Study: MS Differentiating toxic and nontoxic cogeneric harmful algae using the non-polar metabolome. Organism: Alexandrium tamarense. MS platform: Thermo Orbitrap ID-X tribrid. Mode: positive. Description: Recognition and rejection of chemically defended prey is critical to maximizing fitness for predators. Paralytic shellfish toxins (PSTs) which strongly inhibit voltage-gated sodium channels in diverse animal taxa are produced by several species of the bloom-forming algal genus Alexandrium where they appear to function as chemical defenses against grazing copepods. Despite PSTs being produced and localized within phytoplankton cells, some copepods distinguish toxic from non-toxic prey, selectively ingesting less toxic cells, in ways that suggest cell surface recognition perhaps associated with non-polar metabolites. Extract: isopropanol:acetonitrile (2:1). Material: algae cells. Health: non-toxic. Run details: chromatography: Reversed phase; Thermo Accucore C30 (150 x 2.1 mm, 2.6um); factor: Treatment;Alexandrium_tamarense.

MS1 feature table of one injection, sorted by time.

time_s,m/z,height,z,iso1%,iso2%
92,388.212,1.4e6,1,25,-
92,513.306,1.3e6,1,26,-
92,1047.586,1.1e6,1,60,15
92,259.206,6.5e5,1,21,-
92,752.473,4.8e5,1,59,15
92,677.379,3.3e5,1,52,30
93,512.358,2.9e6,1,32,4
93,348.253,6.1e5,1,24,-
93,333.242,3.9e5,1,23,-
93,303.195,9.3e5,1,19,-
93,267.172,6.6e5,1,15,-
94,562.359,9.5e5,1,31,-
94,646.326,4.7e5,1,26,-
94,996.623,3.6e5,1,54,-
95,484.324,2.4e6,1,25,-
95,400.306,1.0e6,1,21,-
95,374.342,9.6e5,1,22,-
95,465.350,3.5e5,-,-,-
95,907.698,1.9e6,1,44,16
95,929.680,9.6e5,1,58,14
95,476.358,8.8e5,-,-,-
95,384.274,3.4e5,-,-,-
96,332.331,1.9e6,1,29,-
96,550.374,3.2e5,1,35,-
97,316.321,2.6e6,1,21,-
97,478.322,1.0e6,1,34,8
97,584.356,6.2e5,1,42,-
97,854.453,3.3e5,1,37,-
97,662.390,3.3e5,1,35,-
98,546.364,1.1e6,1,38,-
98,442.353,2.7e6,1,28,5
98,309.206,2.7e6,1,19,-
98,341.232,2.1e6,1,17,-
98,337.237,1.7e6,1,22,-
98,277.180,1.3e6,1,17,-
98,358.259,9.0e5,1,23,-
98,363.214,8.4e5,1,23,-
98,708.411,7.6e5,1,35,-
98,574.395,4.8e5,1,25,-
98,385.270,3.7e5,-,-,-
98,414.321,3.3e5,-,-,-
99,884.594,6.2e5,1,41,19
99,680.379,5.4e5,1,47,-
99,684.432,5.3e5,1,32,-
99,514.387,4.2e5,1,42,-
99,928.620,3.3e5,1,59,-
99,406.280,3.3e5,1,23,-
99,421.233,1.9e6,1,15,-
99,840.568,1.1e6,1,47,10
99,472.340,9.1e5,1,29,-
99,299.162,6.1e5,1,16,-
99,443.288,6.1e5,1,19,-
99,819.476,4.2e5,1,36,-
99,814.521,3.9e5,1,53,-
100,796.542,1.9e6,1,34,12
101,752.516,2.6e6,1,37,8
101,301.141,1.2e6,1,16,-
101,205.086,1.1e6,1,14,-
101,868.469,7.5e5,1,40,14
101,994.537,6.9e5,1,52,-
101,150.027,3.3e5,-,-,-
101,354.984,8.4e5,1,12,-
101,704.516,3.9e5,1,47,-
102,660.489,7.6e5,1,30,-
103,572.437,2.8e6,1,32,7
103,616.463,1.3e6,1,33,-
103,1123.740,1.2e6,1,85,-
103,1145.722,4.8e5,1,96,-
103,662.390,3.6e5,-,-,-
103,532.384,2.7e6,1,37,-
103,488.358,2.3e6,1,23,-
103,377.269,6.7e5,1,26,-
103,574.395,4.7e5,1,48,-
103,173.448,4.1e5,-,-,-
103,279.292,4.1e5,2,43,-
103,652.343,3.9e5,1,28,-
104,646.395,1.1e6,1,33,-
104,561.304,7.2e5,1,26,-
104,512.416,6.1e5,1,23,-
104,516.389,4.2e5,-,-,-
104,489.340,3.4e5,-,-,-
104,468.389,1.9e6,1,21,-
104,400.306,7.7e5,1,28,-
104,445.313,6.5e5,1,36,-
104,356.280,6.2e5,-,-,-
104,423.332,6.1e5,-,-,-
104,467.302,5.3e5,-,-,-
104,472.363,3.9e5,-,-,-
104,408.368,3.6e5,-,-,-
104,420.311,3.5e5,-,-,-
105,379.305,3.1e6,1,22,-
105,401.287,1.9e6,1,26,-
105,495.333,7.5e5,1,30,-
105,343.253,5.0e5,2,45,-
105,384.311,4.0e5,-,-,-
105,452.395,3.9e5,-,-,-
105,409.274,3.3e5,-,-,-
105,588.374,3.3e5,-,-,-
106,325.358,2.2e6,1,21,-
106,444.332,1.8e6,1,30,-
106,357.261,1.2e6,1,15,-
106,422.384,1.2e6,1,28,-
106,466.410,6.4e5,-,-,-
106,520.384,5.6e5,-,-,-
106,674.426,5.1e5,1,36,-
106,596.343,4.9e5,1,33,-
106,436.400,4.4e5,-,-,-
106,532.348,4.1e5,-,-,-
106,308.280,1.6e6,1,19,-
106,598.395,7.8e5,1,36,-
106,313.235,6.6e5,1,17,-
106,560.379,4.7e5,1,46,-
107,418.353,5.1e5,-,-,-
107,996.553,4.5e5,-,-,-
107,321.242,3.5e5,-,-,-
108,692.416,2.2e6,1,41,12
108,664.384,1.2e6,1,45,18
108,708.411,9.2e5,1,50,-
108,482.332,7.0e5,1,27,-
108,680.379,6.3e5,-,-,-
108,487.288,3.6e5,1,30,-
108,476.358,1.5e6,1,25,-
108,514.374,4.3e5,1,30,-
109,709.356,4.9e5,1,41,-
109,568.387,3.6e5,2,70,-
109,544.363,2.9e6,1,33,16
109,698.426,5.9e5,1,49,-
109,669.340,3.4e5,-,-,-
110,524.361,5.2e5,2,56,-
110,1030.688,4.7e5,1,47,20
110,546.876,3.3e5,-,-,-
110,746.526,3.3e5,-,-,-
111,564.389,9.6e5,1,33,-
111,942.636,8.7e5,1,54,15
111,986.662,6.8e5,1,62,18
111,502.348,6.6e5,2,49,-
111,326.378,5.1e5,1,27,-
111,702.500,4.5e5,1,43,-
111,679.276,1.1e6,1,45,-
111,448.291,9.3e5,1,29,-
111,658.474,8.9e5,1,28,-
111,480.335,4.8e5,2,55,-
111,403.233,4.6e5,1,31,-
112,520.384,2.5e6,1,27,4
112,854.584,2.2e6,1,43,12
112,284.331,1.9e6,1,21,-
112,898.610,1.4e6,1,55,18
112,614.447,1.3e6,1,33,-
112,343.332,9.4e5,1,18,-
112,832.484,6.3e5,-,-,-
112,280.264,5.7e5,1,19,-
112,298.274,5.4e5,1,23,-
112,395.277,4.7e5,1,21,-
112,458.322,3.6e5,2,46,-
112,810.558,2.8e6,1,43,12
112,570.421,1.9e6,1,27,-
112,711.372,5.4e5,1,47,-
112,361.366,4.1e5,-,-,-
112,837.440,3.9e5,-,-,-
113,526.395,1.7e6,1,25,-
113,307.227,1.6e6,1,22,-
113,683.423,8.5e5,1,36,-
113,352.285,6.9e5,1,20,-
113,706.416,4.8e5,1,40,-
113,275.201,4.1e5,-,-,-
113,620.437,3.2e5,1,31,-
114,512.356,1.2e6,1,28,-
114,482.369,1.2e6,1,30,-
114,614.426,4.6e5,1,33,-
114,648.432,3.9e5,1,36,-
114,355.284,3.6e5,-,-,-
114,630.479,3.5e5,1,29,-
114,626.426,1.2e6,1,43,-
114,701.246,9.0e5,1,59,-
114,582.364,7.8e5,1,33,-
114,438.342,7.2e5,1,26,-
114,727.461,5.7e5,1,25,-
114,663.170,4.5e5,-,-,-
114,586.452,4.1e5,-,-,-
114,556.442,4.1e5,1,29,-
114,534.400,3.5e5,-,-,-
114,834.500,3.4e5,-,-,-
114,639.408,3.2e5,1,54,-
115,908.500,7.0e5,1,43,-
115,1265.374,4.5e5,1,92,50
115,542.426,4.4e5,1,32,-
115,512.416,3.7e5,1,31,-
116,646.416,8.4e5,1,36,-
116,713.466,5.1e5,1,19,37
116,830.469,4.2e5,1,53,-
116,498.400,3.9e5,1,28,-
116,546.400,3.0e6,1,34,5
116,730.441,8.7e5,1,41,-
116,1249.379,8.5e5,1,103,52
116,726.458,8.1e5,-,-,-
116,604.406,5.1e5,1,37,-
116,618.421,4.0e5,1,35,-
116,454.374,3.5e5,-,-,-
117,685.251,2.4e6,1,42,12
117,391.263,1.6e6,1,32,-
